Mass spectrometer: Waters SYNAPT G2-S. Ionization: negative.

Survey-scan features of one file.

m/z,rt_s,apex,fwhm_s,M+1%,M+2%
745.393,562,1.0e3,7,48,-
299.258,562,3.9e2,11,-,-
718.367,562,2.3e2,10,-,-
467.216,563,9.1e2,11,33,-
427.184,563,2.1e2,5,-,-
271.227,564,2.6e3,5,-,-
429.188,564,3.5e2,12,-,-
813.456,564,3.0e2,6,-,-
500.227,564,2.9e2,9,-,-
535.276,564,2.3e2,6,-,-
429.264,565,1.2e3,6,-,-
717.362,565,4.4e2,11,-,-
363.181,565,2.3e2,22,-,-
330.174,567,2.4e2,18,-,-
253.217,568,2.5e3,3,-,-
297.244,568,2.8e2,23,-,-
265.144,569,4.0e2,12,-,-
563.006,569,2.4e2,13,-,-
355.156,571,8.7e2,5,-,-
439.185,571,4.2e2,16,-,-
551.243,574,2.7e2,9,-,-
134.894,575,1.9e3,4,-,-
377.197,575,5.7e2,13,-,-
136.891,575,5.3e2,7,-,-
431.193,575,4.1e2,4,-,-
194.905,575,3.0e2,19,-,-
289.145,575,2.9e2,9,-,-
377.194,576,5.6e2,7,-,-
381.172,576,3.1e2,6,-,-
547.016,577,4.8e2,30,-,-
562.992,577,2.3e2,9,-,-
232.973,577,2.1e2,11,-,-
457.231,579,2.5e2,13,-,-
171.958,580,2.6e2,19,-,-
204.980,580,2.6e2,17,-,-
184.950,580,2.3e2,14,-,-
413.270,581,2.8e3,5,-,-
280.974,581,2.2e2,13,-,-
457.318,582,5.6e2,6,-,-
498.932,582,3.7e2,9,-,-
289.142,582,3.4e2,15,-,-
407.172,582,2.7e2,22,-,-
401.083,582,2.2e2,23,-,-
369.145,584,6.6e2,20,-,-
365.233,584,5.8e2,13,-,-
183.951,584,2.8e2,20,-,-
955.464,584,2.0e2,12,82,-
367.158,585,2.0e3,8,23,-
189.039,585,4.8e2,13,-,-
118.925,585,3.4e2,8,-,-
218.999,586,3.1e2,6,-,-
375.185,586,2.7e2,17,-,-
265.108,587,7.9e2,10,-,-
385.118,587,2.4e2,19,-,-
557.009,588,3.2e2,15,-,-
267.233,588,2.2e2,7,-,-
269.045,589,3.7e2,27,-,-
125.928,589,3.2e2,13,-,-
379.161,589,2.7e2,7,-,-
383.189,590,6.4e2,21,42,-
431.192,590,4.4e2,7,41,-
369.168,590,3.0e2,11,-,-
526.043,590,2.8e2,20,-,-
178.050,590,2.3e2,5,-,-
529.065,592,4.6e2,36,27,-
613.395,592,2.1e2,10,-,-
526.036,593,3.4e2,28,-,-
473.185,593,2.5e2,11,-,-
135.895,593,2.2e2,59,-,-
451.201,595,1.8e3,10,16,7
218.996,595,2.5e2,19,-,-
255.233,597,4.0e3,3,-,-
353.164,597,2.3e3,6,-,-
525.037,597,8.8e2,13,-,-
323.221,597,8.7e2,4,-,-
347.186,597,7.2e2,16,-,-
383.154,597,5.5e2,4,-,-
437.221,597,3.8e2,12,-,-
377.273,597,3.5e2,13,-,-
121.029,597,2.6e2,11,-,-
541.038,597,2.4e2,11,-,-
339.164,597,2.2e2,6,-,-
116.928,598,3.3e3,87,-,-
361.201,598,4.5e2,6,-,-
265.147,598,3.9e2,10,-,-
473.181,598,2.8e2,7,-,-
112.985,599,3.8e2,8,-,-
333.170,599,3.7e2,7,-,-
118.926,599,2.6e2,26,-,-
379.180,600,2.2e3,4,-,-
409.169,600,5.8e2,3,-,-
541.030,600,5.3e2,37,31,-
194.905,600,3.2e2,12,-,-
421.179,600,2.3e2,4,-,-
144.923,602,5.6e2,49,-,-
279.123,603,2.8e2,9,-,-
563.013,603,2.1e2,9,-,-
285.116,604,5.7e2,10,-,-
344.153,604,2.2e2,24,-,-
349.003,606,2.8e2,30,-,-
269.045,606,2.6e2,13,-,-
201.858,606,2.5e2,11,-,-
222.840,606,2.5e2,43,-,-
256.846,608,2.4e2,17,-,-
327.254,608,2.1e2,7,-,-
369.174,609,2.6e3,5,39,-
134.894,609,1.3e3,42,-,-
232.976,609,2.5e2,23,-,-
114.933,609,2.2e2,40,-,-
117.928,610,6.1e2,32,-,-
525.192,610,4.9e2,9,-,-
435.205,611,4.3e2,6,-,-
217.853,611,3.5e2,8,-,-
379.160,612,2.1e2,24,-,-
263.059,613,4.6e2,12,-,-
168.990,614,3.6e2,9,-,-
383.193,615,5.1e2,10,-,-
525.196,615,4.8e2,14,27,-
206.966,615,2.5e2,15,-,-
487.237,617,4.0e3,28,32,10
369.174,617,2.1e3,5,40,-
587.163,617,4.6e2,10,-,-
199.851,618,3.5e2,12,-,-
395.189,618,2.4e2,6,-,-
182.950,619,3.7e3,65,-,-
140.939,619,1.9e3,61,-,-
216.853,619,9.5e2,53,-,-
200.859,619,7.9e2,39,-,-
136.891,619,7.2e2,13,-,-
200.499,619,2.2e2,6,-,-
509.219,620,9.9e2,21,-,-
100.933,620,8.3e2,92,-,-
669.459,620,5.5e2,5,40,-
437.220,620,3.8e2,14,-,-
525.191,620,3.4e2,11,38,-
168.988,621,2.9e2,22,-,-
201.859,621,2.7e2,11,-,-
437.228,621,2.1e2,6,-,-
183.950,622,6.4e2,22,-,-
191.950,622,6.0e2,8,-,-
453.396,622,2.4e2,9,-,-
205.966,623,1.0e3,36,-,-
283.111,623,3.6e2,16,-,-
180.956,623,2.9e2,6,-,-
489.234,624,3.4e2,11,-,-
557.007,625,3.9e2,39,-,-
125.929,626,4.0e2,10,-,-
206.970,626,2.7e2,8,-,-
837.583,628,7.1e2,15,-,-
248.108,628,2.8e2,7,-,-
228.980,628,2.3e2,10,-,-
423.189,629,8.0e2,7,-,-
657.343,629,4.8e2,7,65,-
488.246,629,4.5e2,6,-,-
385.164,629,3.2e2,9,-,-
251.131,629,2.4e2,12,-,-
321.044,630,4.5e2,15,-,-
141.939,630,3.1e2,34,-,-
381.168,630,2.7e2,6,-,-
547.017,630,2.6e2,10,-,-
904.569,630,2.4e2,18,-,-
238.835,631,3.8e2,14,-,-
862.600,631,3.3e2,23,56,-
198.945,632,2.7e2,15,-,-
117.929,632,2.6e2,7,-,-
776.555,632,2.3e2,10,-,-
153.019,633,4.2e2,28,-,-
529.070,634,3.0e2,10,-,-
838.588,634,2.7e2,11,-,-
836.581,636,1.6e3,34,-,-
309.101,636,4.7e2,28,-,-
141.923,636,3.4e2,40,-,-
248.971,636,2.1e2,26,-,-
409.311,639,1.1e3,4,-,-
381.195,639,1.1e3,5,-,-
283.264,639,9.2e2,5,-,-
529.062,639,3.6e2,9,-,-
874.611,639,3.1e2,7,-,-
776.564,639,2.9e2,32,72,-
437.217,639,2.5e2,16,-,-
336.908,639,2.4e2,9,-,-
147.066,639,2.2e2,17,-,-
837.586,640,9.9e2,24,-,-
409.204,640,7.9e2,5,-,-
248.960,640,2.4e2,25,-,-
422.979,641,2.9e2,10,-,-
168.002,642,3.4e2,8,-,-
166.954,642,2.1e2,17,-,-
120.056,643,3.4e2,6,-,-
529.068,643,3.0e2,4,-,-
321.041,644,3.6e2,6,-,-
341.144,644,2.4e2,32,-,-
327.127,645,2.6e2,28,-,-
838.588,646,3.0e2,10,-,-
405.066,646,2.6e2,14,-,-
467.283,647,5.9e2,5,-,-
333.135,648,1.2e3,9,26,-
350.125,648,2.7e2,10,-,-
557.014,648,2.6e2,9,-,-
371.162,650,7.8e2,7,-,-
